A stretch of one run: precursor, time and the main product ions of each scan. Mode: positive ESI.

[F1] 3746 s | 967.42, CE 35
large (> 10 %): 659.4318, 661.1107, 758.5152, 760.4593, 905.5322, 924.6169, 937.9102
small (≤ 10 %): 907.9661

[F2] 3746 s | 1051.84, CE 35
large (> 10 %): 384.3164, 744.3411, 1033.8442

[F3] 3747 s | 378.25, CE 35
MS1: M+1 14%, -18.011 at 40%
large (> 10 %): 133.0192, 220.2466, 329.2133, 331.8947, 342.3581, 343.0404, 359.4040, 360.1805, 361.0688
small (≤ 10 %): 320.3147

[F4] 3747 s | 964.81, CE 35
large (> 10 %): 362.3445, 657.7141, 660.4976, 781.1604, 855.1979, 867.9738, 900.0151, 921.3212, 934.7245, 935.6747

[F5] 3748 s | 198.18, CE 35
large (> 10 %): 68.8935, 81.0042, 82.9138, 92.9134, 96.9979, 107.0218, 111.0164, 113.9355, 121.0548, 180.0199

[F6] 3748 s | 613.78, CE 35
large (> 10 %): 230.9849, 325.2875, 443.0779, 482.1688, 502.2512, 514.5595, 525.7496, 533.9857, 555.5267, 595.9719

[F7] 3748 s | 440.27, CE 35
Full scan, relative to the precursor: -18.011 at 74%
large (> 10 %): 179.0629, 283.3518, 324.0912, 387.2205, 393.4242, 405.1220, 407.6536, 408.3316, 422.2154, 423.1563

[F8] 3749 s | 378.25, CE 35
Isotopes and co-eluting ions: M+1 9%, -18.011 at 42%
large (> 10 %): 144.8893, 220.2068, 250.2382, 289.0688, 329.2777, 337.1813, 343.0500, 360.1422, 361.0443, 366.0089

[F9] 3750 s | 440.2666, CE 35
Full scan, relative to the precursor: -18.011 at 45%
large (> 10 %): 300.8977, 341.2799, 347.2442, 350.3729, 353.4052, 367.4484, 377.2028, 394.3835, 404.1077, 421.8640

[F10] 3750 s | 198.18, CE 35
large (> 10 %): 82.9997, 96.9828, 99.8858, 107.0488, 110.9017, 114.0682, 121.1245, 125.0392, 128.0558, 180.1686

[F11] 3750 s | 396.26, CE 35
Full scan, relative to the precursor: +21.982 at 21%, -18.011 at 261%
large (> 10 %): 268.9708, 347.1923, 355.0626, 361.3581, 364.3930, 369.2352, 377.2281, 378.2479, 384.0646, 384.7082

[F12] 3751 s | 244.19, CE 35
large (> 10 %): 226.1206
small (≤ 10 %): 227.1049

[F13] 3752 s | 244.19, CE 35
large (> 10 %): 226.1247
small (≤ 10 %): 227.1670

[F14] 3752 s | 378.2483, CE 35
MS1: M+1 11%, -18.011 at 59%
large (> 10 %): 190.9735, 216.9132, 249.3016, 288.7659, 328.2150, 329.2913, 342.2577, 343.0901, 360.1773, 361.1772

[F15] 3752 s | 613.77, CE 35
large (> 10 %): 440.3747, 468.4406, 493.1246, 523.4233, 566.9640, 569.5840, 576.9474, 577.8132, 595.8187, 604.8373

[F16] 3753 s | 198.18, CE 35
large (> 10 %): 81.0896, 92.9599, 96.8876, 107.0613, 110.9778, 113.9976, 120.9917, 163.0298, 180.0574, 181.1701

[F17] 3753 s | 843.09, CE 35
large (> 10 %): 539.2946, 603.5721, 649.5319, 676.6077, 710.5682, 765.3785, 812.2476, 824.4682
small (≤ 10 %): 714.5098, 739.2666

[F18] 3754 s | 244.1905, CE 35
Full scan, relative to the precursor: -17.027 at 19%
large (> 10 %): 226.2136

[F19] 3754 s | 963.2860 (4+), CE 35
large (> 10 %): 900.4872, 933.8149, 1207.3135, 1934.1239, 1939.5066, 1969.6998, 1981.8289, 1985.1575, 1986.4537, 1991.2708

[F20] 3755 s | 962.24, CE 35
large (> 10 %): 694.4081, 800.7241, 808.4308, 845.8491, 883.1365, 912.6537, 919.3820, 946.4656

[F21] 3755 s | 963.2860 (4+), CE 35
large (> 10 %): 933.7728, 1137.4373, 1731.8796, 1954.0046, 1963.5579, 1968.3645, 1970.9417, 1981.1490, 1985.9783, 1999.0358

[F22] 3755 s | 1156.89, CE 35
large (> 10 %): 341.3932, 362.0477, 898.7925, 958.6362, 1036.6619, 1078.1799, 1094.8706
small (≤ 10 %): 1066.3472

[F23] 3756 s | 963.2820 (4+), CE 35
large (> 10 %): 919.3781, 1207.0964, 1915.3025, 1920.2841, 1944.7452, 1962.0769, 1988.9457, 1989.7253, 1991.6989, 1995.8375

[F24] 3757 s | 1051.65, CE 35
large (> 10 %): 783.6061, 1025.1475
small (≤ 10 %): 907.6984

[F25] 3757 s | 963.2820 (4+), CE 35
large (> 10 %): 900.6286, 934.1334, 1036.8391, 1207.7582, 1867.2419, 1950.9530, 1966.0496, 1975.2682, 1991.3475, 1995.3329

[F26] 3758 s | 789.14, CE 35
large (> 10 %): 481.5567, 580.7516, 740.3376, 742.7858, 749.7188, 753.5986, 771.1417, 773.4924
small (≤ 10 %): 313.0266

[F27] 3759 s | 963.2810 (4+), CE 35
large (> 10 %): 1037.0884, 1137.1257, 1207.5291, 1873.5383, 1921.6014, 1957.6809, 1963.5867, 1971.6288, 1981.2067, 1984.6722

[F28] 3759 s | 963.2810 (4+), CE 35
large (> 10 %): 933.8677, 1895.2548, 1934.4506, 1940.3683, 1959.0914, 1964.9216, 1970.2599, 1984.3278, 1985.1423, 1992.4037

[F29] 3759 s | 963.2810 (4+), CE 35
large (> 10 %): 919.5937, 934.1411, 1137.7775, 1207.6582, 1873.7743, 1944.8492, 1953.7883, 1956.6278, 1965.2288, 1966.8583

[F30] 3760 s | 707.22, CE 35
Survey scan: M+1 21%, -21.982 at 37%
large (> 10 %): 365.3280, 551.4266, 607.0239, 625.1274, 631.1738, 670.7970, 688.9031
small (≤ 10 %): 646.4006

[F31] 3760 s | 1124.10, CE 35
large (> 10 %): 519.1829, 891.4132

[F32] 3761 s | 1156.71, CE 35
large (> 10 %): 590.1804, 682.7742, 841.8182, 1097.7100, 1103.8312

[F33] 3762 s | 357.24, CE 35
large (> 10 %): 339.2870
small (≤ 10 %): 119.0231, 134.9056, 152.9468, 180.9026, 272.2184, 281.1002, 289.3578, 303.3583, 315.8644

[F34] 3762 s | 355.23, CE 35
large (> 10 %): 313.9026, 337.2018
small (≤ 10 %): 243.2979, 253.2885, 267.1724, 297.1551, 310.0096, 313.2947, 319.1282, 327.2599

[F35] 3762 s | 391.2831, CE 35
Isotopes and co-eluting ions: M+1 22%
large (> 10 %): 130.9067, 149.1001, 196.9752, 223.1181, 260.9646, 280.1137, 290.2340, 302.1820, 339.3220, 374.3704

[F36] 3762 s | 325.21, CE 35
large (> 10 %): 268.1822, 269.2156, 307.2139
small (≤ 10 %): 166.8452, 212.0202, 213.1578, 239.2075, 265.2716, 289.1908

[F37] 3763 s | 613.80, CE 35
large (> 10 %): 349.3572, 406.2047, 417.0710, 449.4512, 518.3782, 559.9973, 577.5743, 582.9276, 595.2286, 595.9931

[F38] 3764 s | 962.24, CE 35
large (> 10 %): 563.0204, 639.3585, 728.2289, 781.8316, 931.7775, 943.7056

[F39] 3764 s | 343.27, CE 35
large (> 10 %): 325.3168
small (≤ 10 %): 170.8516, 196.9986, 229.0342, 247.1558, 269.1794, 297.0906, 302.3435, 307.1752, 323.0586

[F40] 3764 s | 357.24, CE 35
large (> 10 %): 339.2159
small (≤ 10 %): 174.9763, 243.2859, 245.1471, 263.2104, 303.1381, 315.1802, 315.9999, 321.3160, 340.2648

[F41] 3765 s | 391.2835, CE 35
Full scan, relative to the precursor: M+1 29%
large (> 10 %): 149.0556, 166.9848, 261.0023, 279.0869, 280.0019, 329.1945, 343.1771, 361.1934, 374.2302, 375.1133

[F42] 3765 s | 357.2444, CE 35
large (> 10 %): 339.2476
small (≤ 10 %): 184.9649, 227.2198, 243.2571, 263.7258, 311.0233, 315.8205, 321.3303, 326.0311, 327.2361

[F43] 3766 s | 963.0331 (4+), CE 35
large (> 10 %): 1930.8036, 1947.8953, 1965.9670, 1970.5051, 1972.6434, 1979.0466, 1982.1730, 1986.3639, 1992.3383, 1994.2374

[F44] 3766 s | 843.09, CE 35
large (> 10 %): 581.6432, 590.4295, 599.5737, 608.5458, 783.4810, 796.3773, 797.1907, 798.2097, 824.0269, 825.0051

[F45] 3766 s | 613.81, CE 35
large (> 10 %): 242.8619, 467.5717, 500.8531, 546.8873, 573.2203, 577.1391, 582.5900, 584.4596, 595.4896, 597.2690

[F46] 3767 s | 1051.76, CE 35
large (> 10 %): 505.0211, 706.2275, 896.9321, 975.9163
small (≤ 10 %): 353.6917, 921.5328

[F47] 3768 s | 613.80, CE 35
large (> 10 %): 279.0110, 387.3284, 397.6718, 405.1647, 407.2972, 473.5780, 479.4669, 503.8674, 584.5716, 595.4225

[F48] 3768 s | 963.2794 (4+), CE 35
large (> 10 %): 1207.2498, 1915.0051, 1926.9070, 1967.9984, 1969.1940, 1971.6311, 1981.5315, 1986.4656, 1988.9271, 1997.3739

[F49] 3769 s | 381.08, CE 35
large (> 10 %): 221.1949, 299.7800, 321.2573, 362.0662, 363.1082
small (≤ 10 %): 181.0881, 192.1946, 285.1191, 295.0668, 322.2044

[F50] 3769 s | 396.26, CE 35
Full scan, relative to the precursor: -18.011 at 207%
large (> 10 %): 347.1749, 378.3150, 384.3547, 385.0273
small (≤ 10 %): 293.2541, 334.2475, 373.9043, 379.1755, 379.7787, 388.1981

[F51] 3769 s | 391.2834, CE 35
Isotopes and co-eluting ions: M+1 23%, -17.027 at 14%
large (> 10 %): 149.0155, 165.0284, 166.9844, 260.8535, 279.1016, 280.0795, 343.1502, 356.9623, 374.1413, 383.3726

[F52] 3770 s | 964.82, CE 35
large (> 10 %): 491.0826, 498.5594, 678.3932, 743.4713, 761.5806, 799.0070, 920.7379, 927.7474, 934.6045, 939.4019

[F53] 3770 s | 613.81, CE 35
large (> 10 %): 309.2589, 314.8944, 455.0945, 481.5872, 497.2880, 550.3764, 566.9669, 579.2761, 595.1973, 596.1905

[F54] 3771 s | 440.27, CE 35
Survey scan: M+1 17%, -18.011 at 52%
large (> 10 %): 190.9858, 295.2290, 353.2655, 354.2076, 394.4110, 399.0392, 403.7182, 421.2296, 422.4005, 433.9995

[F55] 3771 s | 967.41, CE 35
large (> 10 %): 593.4666, 624.4873, 631.5485, 727.5499, 775.4062, 818.6561, 835.1268, 856.5855, 925.9329, 930.9052

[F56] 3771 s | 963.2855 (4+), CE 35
large (> 10 %): 933.9064, 1036.9597, 1206.9834, 1207.6725, 1933.9846, 1964.5168, 1970.0660, 1974.1989, 1984.8522, 1998.5953

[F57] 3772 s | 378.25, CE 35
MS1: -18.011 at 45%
large (> 10 %): 152.9559, 217.9517, 238.1948, 288.9955, 291.0727, 343.0700, 360.3360, 361.2285
small (≤ 10 %): 211.0374, 309.1978

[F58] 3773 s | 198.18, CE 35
large (> 10 %): 81.0052, 92.9756, 96.9289, 107.0188, 108.9514, 111.0299, 121.0371, 128.1368, 141.9083, 180.0860

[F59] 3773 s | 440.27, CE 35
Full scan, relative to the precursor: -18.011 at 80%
large (> 10 %): 229.0908, 351.2983, 353.1090, 363.4294, 387.2145, 398.6762, 404.9481, 417.3239, 422.1225, 423.0927

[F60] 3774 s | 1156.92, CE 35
large (> 10 %): 695.2993, 996.5010

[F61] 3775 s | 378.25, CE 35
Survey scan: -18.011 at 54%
large (> 10 %): 123.0797, 145.0670, 288.9527, 342.1467, 343.0490, 360.4309, 361.2678
small (≤ 10 %): 249.2773, 273.3332, 321.2272

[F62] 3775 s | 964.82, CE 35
large (> 10 %): 882.1563, 884.1605, 902.1429, 911.9896, 920.5572, 929.1469, 935.0096, 938.0559, 938.7083, 951.3268

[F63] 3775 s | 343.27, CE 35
large (> 10 %): 325.3501
small (≤ 10 %): 133.0245, 243.2351, 247.0665, 261.9445, 290.9800, 294.0637, 301.8176, 307.3406, 312.3090

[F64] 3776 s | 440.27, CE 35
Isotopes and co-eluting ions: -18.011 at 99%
large (> 10 %): 197.0907, 227.1756, 253.2906, 304.3799, 325.3089, 386.8464, 405.0721, 409.4172, 422.1595, 422.9963

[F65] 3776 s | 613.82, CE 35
large (> 10 %): 353.4227, 363.4355, 446.2670, 450.9114, 567.7647, 569.3214, 577.9149, 591.4492, 595.4674, 596.5863

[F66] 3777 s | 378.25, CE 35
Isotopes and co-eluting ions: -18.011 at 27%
large (> 10 %): 133.0744, 139.1294, 160.9885, 289.1016, 317.8146, 328.7553, 335.7729, 342.9880, 360.0432, 361.1014

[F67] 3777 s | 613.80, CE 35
large (> 10 %): 221.2339, 270.7059, 315.3073, 391.4365, 425.4538, 481.7891, 529.2415, 539.1030, 595.3925, 596.9223

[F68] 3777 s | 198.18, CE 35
large (> 10 %): 82.9438, 92.9852, 97.0198, 99.8926, 106.9669, 120.9665, 128.0510, 135.1257, 142.0450, 180.1177

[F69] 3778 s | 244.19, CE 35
large (> 10 %): 226.1123
small (≤ 10 %): 184.9488, 199.2005, 203.2415, 226.8736

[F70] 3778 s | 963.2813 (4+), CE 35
large (> 10 %): 905.9091, 934.3017, 1207.4994, 1920.5958, 1936.1155, 1951.9240, 1973.1272, 1989.3572, 1994.1160, 1999.9250

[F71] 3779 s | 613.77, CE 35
large (> 10 %): 295.2678, 321.2966, 465.3536, 511.7832, 516.9318, 523.3539, 541.1024, 567.8284, 577.2757, 595.9038

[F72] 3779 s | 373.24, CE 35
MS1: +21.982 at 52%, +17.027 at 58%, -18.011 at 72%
large (> 10 %): 265.2794, 337.3688, 355.2694
small (≤ 10 %): 172.8908, 219.9744, 281.0906, 327.1617, 331.8201, 339.3463, 356.2159

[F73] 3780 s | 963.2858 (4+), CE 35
large (> 10 %): 1089.8616, 1874.4994, 1945.6512, 1957.7493, 1960.7566, 1965.9446, 1977.8353, 1978.5414, 1985.6981, 1996.6957

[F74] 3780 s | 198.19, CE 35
large (> 10 %): 68.9105, 83.0159, 86.1214, 93.0883, 94.9674, 99.9909, 107.0513, 121.0366, 163.1543, 180.0282

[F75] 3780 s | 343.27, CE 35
large (> 10 %): 325.2534
small (≤ 10 %): 171.0162, 211.0220, 237.2484, 253.7714, 283.2739

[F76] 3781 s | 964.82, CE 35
large (> 10 %): 671.1463, 760.9316, 788.3179, 900.2114, 928.0717, 934.9639
small (≤ 10 %): 460.4828, 882.3000, 920.3561, 930.1299

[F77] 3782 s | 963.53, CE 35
large (> 10 %): 547.9979, 576.3889, 701.5391, 863.3151, 873.1398, 899.0242, 900.1919, 910.2206, 919.3522, 934.0316

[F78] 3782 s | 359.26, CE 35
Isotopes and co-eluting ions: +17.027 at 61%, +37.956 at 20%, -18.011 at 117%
large (> 10 %): 323.3669, 341.3407
small (≤ 10 %): 113.8542, 251.2481, 265.2356, 275.2940, 310.0970, 313.7487, 318.1888, 340.7372

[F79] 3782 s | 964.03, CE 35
large (> 10 %): 836.0666, 859.4458, 867.7901, 900.6501, 906.1678, 919.8282, 934.3430
small (≤ 10 %): 517.4113, 874.3056, 911.0142

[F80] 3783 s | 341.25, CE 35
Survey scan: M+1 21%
large (> 10 %): 323.3035
small (≤ 10 %): 172.9692, 253.1257, 270.9968, 281.1667, 283.1729, 295.0263, 297.1920, 298.1590, 305.3104

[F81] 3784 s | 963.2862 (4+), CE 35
large (> 10 %): 919.5355, 934.0057, 1137.4441, 1207.4055, 1879.0341, 1940.8043, 1983.7555, 1987.3575, 1993.7458, 1995.9720

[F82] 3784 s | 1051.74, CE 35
large (> 10 %): 543.4919, 750.1335, 1029.8279, 1032.8411
small (≤ 10 %): 983.0114

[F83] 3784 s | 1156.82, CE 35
large (> 10 %): 318.1175, 473.4824, 955.0957, 1081.8859, 1125.8574

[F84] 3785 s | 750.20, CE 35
large (> 10 %): 238.8331, 327.0321, 451.3495, 458.5490, 695.7703, 703.8350, 706.4576, 714.0792, 717.8787, 731.8018

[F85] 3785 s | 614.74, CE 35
large (> 10 %): 280.0228, 429.4550, 456.1076, 509.2339, 516.2486, 540.3460, 579.1787, 582.9521, 596.4626, 597.3495

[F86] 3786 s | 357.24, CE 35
large (> 10 %): 321.3312, 339.2416
small (≤ 10 %): 225.0812, 245.1603, 254.8994, 263.1655, 303.3216, 315.7140, 323.2922, 345.6562

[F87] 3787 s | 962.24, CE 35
large (> 10 %): 289.1351, 391.2860, 606.5790, 765.4420, 817.5083, 863.3292

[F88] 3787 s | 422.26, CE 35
large (> 10 %): 239.1835, 329.3927, 355.4370, 373.3116, 378.0500, 386.8655, 389.8202, 391.1012, 405.2825, 413.9812

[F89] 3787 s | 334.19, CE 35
large (> 10 %): 112.9847, 171.0961, 202.0389, 249.2900, 255.0293, 267.0948, 285.1614, 316.2861, 317.1284, 325.6647

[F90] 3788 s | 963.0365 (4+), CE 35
large (> 10 %): 1036.9166, 1137.3212, 1207.1782, 1818.3383, 1940.2845, 1971.7351, 1972.6847, 1978.0222, 1980.7189, 1992.8937

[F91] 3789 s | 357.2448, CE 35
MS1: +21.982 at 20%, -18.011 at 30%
large (> 10 %): 339.2935
small (≤ 10 %): 168.9444, 209.1790, 213.1647, 266.7103, 298.7239, 311.1368, 316.0393, 321.1694, 340.1797

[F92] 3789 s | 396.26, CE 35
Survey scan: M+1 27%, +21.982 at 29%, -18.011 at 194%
large (> 10 %): 290.1746, 309.2097, 378.3855, 379.3586, 385.0106
small (≤ 10 %): 199.1394, 307.2331, 311.1390, 318.0715, 350.0929

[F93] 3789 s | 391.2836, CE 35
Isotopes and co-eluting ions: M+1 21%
large (> 10 %): 149.0635, 150.1899, 166.9333, 180.8207, 187.0870, 203.1590, 260.9748, 278.9868, 279.9142, 343.3027

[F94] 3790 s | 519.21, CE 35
large (> 10 %): 255.2651, 323.3654, 334.1501, 359.0637, 469.4081, 483.1538, 486.0449, 500.4272, 501.4415, 502.9543

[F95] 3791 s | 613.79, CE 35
large (> 10 %): 291.2808, 329.0168, 353.4304, 410.3964, 439.5338, 442.4590, 550.3187, 555.8560, 576.1633, 595.5176

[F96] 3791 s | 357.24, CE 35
large (> 10 %): 321.3788, 339.2229
small (≤ 10 %): 237.2845, 245.3050, 269.2014, 283.2649, 303.3271, 315.9399, 320.7479, 340.0089

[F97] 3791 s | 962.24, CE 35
large (> 10 %): 443.0153, 481.4827, 622.9914, 725.4273, 848.7922, 854.2271, 889.6288, 914.5964, 926.0872, 927.0456

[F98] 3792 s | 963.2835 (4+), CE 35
large (> 10 %): 934.1168, 1207.3335, 1931.7697, 1935.1102, 1946.6364, 1969.5862, 1977.9366, 1978.6578, 1981.8219, 1997.4519

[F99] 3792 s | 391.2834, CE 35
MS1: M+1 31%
large (> 10 %): 148.9944, 149.9276, 166.9230, 261.3133, 278.9851, 280.3409, 343.2901, 356.4347, 374.2277, 375.0358

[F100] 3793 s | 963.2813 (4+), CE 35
large (> 10 %): 797.8524, 905.8290, 934.1440, 1037.2384, 1207.7098, 1923.0627, 1950.0128, 1984.2968, 1989.5389, 1992.2045

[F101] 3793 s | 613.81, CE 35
large (> 10 %): 338.2036, 396.7773, 422.2615, 424.3737, 469.1280, 499.6567, 542.8169, 551.2919, 595.2145, 596.4362

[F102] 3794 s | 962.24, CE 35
large (> 10 %): 488.3593, 744.4938, 815.1783, 926.4202, 933.9534, 940.6647, 943.3487
small (≤ 10 %): 440.2208, 847.1953, 903.6288

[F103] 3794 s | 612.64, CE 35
large (> 10 %): 297.3191, 355.3002, 378.8130, 413.1110, 434.2585, 571.0331, 581.9524, 589.8752, 594.4074, 595.3177

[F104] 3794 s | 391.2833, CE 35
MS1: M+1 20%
large (> 10 %): 122.9232, 148.9483, 245.0857, 260.8257, 278.8652, 280.2782, 343.1601, 356.9610, 374.4272, 375.1497

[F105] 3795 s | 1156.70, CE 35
large (> 10 %): 458.8286, 686.3740, 840.6143, 1085.4614, 1139.5261

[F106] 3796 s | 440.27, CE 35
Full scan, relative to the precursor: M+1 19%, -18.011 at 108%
large (> 10 %): 133.0361, 159.0217, 172.9079, 174.9711, 309.1804, 386.8659, 394.2807, 405.0705, 422.3056, 423.2606

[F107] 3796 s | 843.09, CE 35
large (> 10 %): 361.0418, 431.3433, 442.0198, 525.3665, 566.5276, 598.4119, 740.6899, 743.2060, 746.1425, 806.2292

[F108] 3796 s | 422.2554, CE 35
large (> 10 %): 150.9880, 337.4097, 369.4519, 372.1206, 373.2036, 380.7949, 386.3627, 390.6543, 404.2922, 405.0476

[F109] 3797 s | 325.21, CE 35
large (> 10 %): 268.2246, 269.2027, 307.1607
small (≤ 10 %): 122.8332, 212.9213, 267.1296, 269.8397, 281.1129, 289.2798, 309.2976

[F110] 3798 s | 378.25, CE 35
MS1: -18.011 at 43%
large (> 10 %): 144.8883, 157.0110, 209.2324, 252.0337, 289.0373, 329.0413, 343.2107, 359.2063, 360.2338, 361.0899

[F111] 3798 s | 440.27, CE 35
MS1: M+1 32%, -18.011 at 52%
large (> 10 %): 187.0204, 380.4550, 387.4046, 393.8251, 404.2157, 411.9447, 417.0226, 421.7603, 422.7619, 431.3813

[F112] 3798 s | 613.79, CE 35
large (> 10 %): 385.3950, 416.3380, 425.4894, 428.0782, 436.2194, 570.4401, 578.2477, 584.3386, 596.3156, 603.2241

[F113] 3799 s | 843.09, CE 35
large (> 10 %): 439.3756, 697.3190, 780.9013, 782.1685, 806.4932, 815.1801, 824.2510, 825.0408, 833.5761
small (≤ 10 %): 441.3474

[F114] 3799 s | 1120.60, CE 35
large (> 10 %): 425.3620, 787.8906, 819.2769, 879.0879, 1013.0670, 1111.1240

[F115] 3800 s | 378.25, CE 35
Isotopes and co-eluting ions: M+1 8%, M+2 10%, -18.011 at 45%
large (> 10 %): 201.2381, 217.0409, 221.0549, 289.1976, 329.2061, 341.9577, 342.8278, 360.2569, 361.1924, 369.9314

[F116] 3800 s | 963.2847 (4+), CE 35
large (> 10 %): 900.5627, 919.1648, 934.1834, 1137.2489, 1207.1759, 1970.1696, 1979.4319, 1982.1716, 1985.2452, 1996.2113

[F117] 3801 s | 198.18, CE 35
large (> 10 %): 81.0143, 82.8725, 92.8701, 95.0221, 97.0178, 106.9363, 113.9969, 121.0649, 163.2048, 180.0170

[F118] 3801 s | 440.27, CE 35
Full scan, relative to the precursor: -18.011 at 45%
large (> 10 %): 130.9522, 328.3913, 353.3341, 360.0756, 387.3381, 393.9980, 405.0669, 410.6745, 421.9278, 422.9764

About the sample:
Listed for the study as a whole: food metagenome, blank sample
Mass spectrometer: LTQ-FT (Thermo Fisher Scientific)
This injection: organism: food metagenome; food: Yogurt
Title: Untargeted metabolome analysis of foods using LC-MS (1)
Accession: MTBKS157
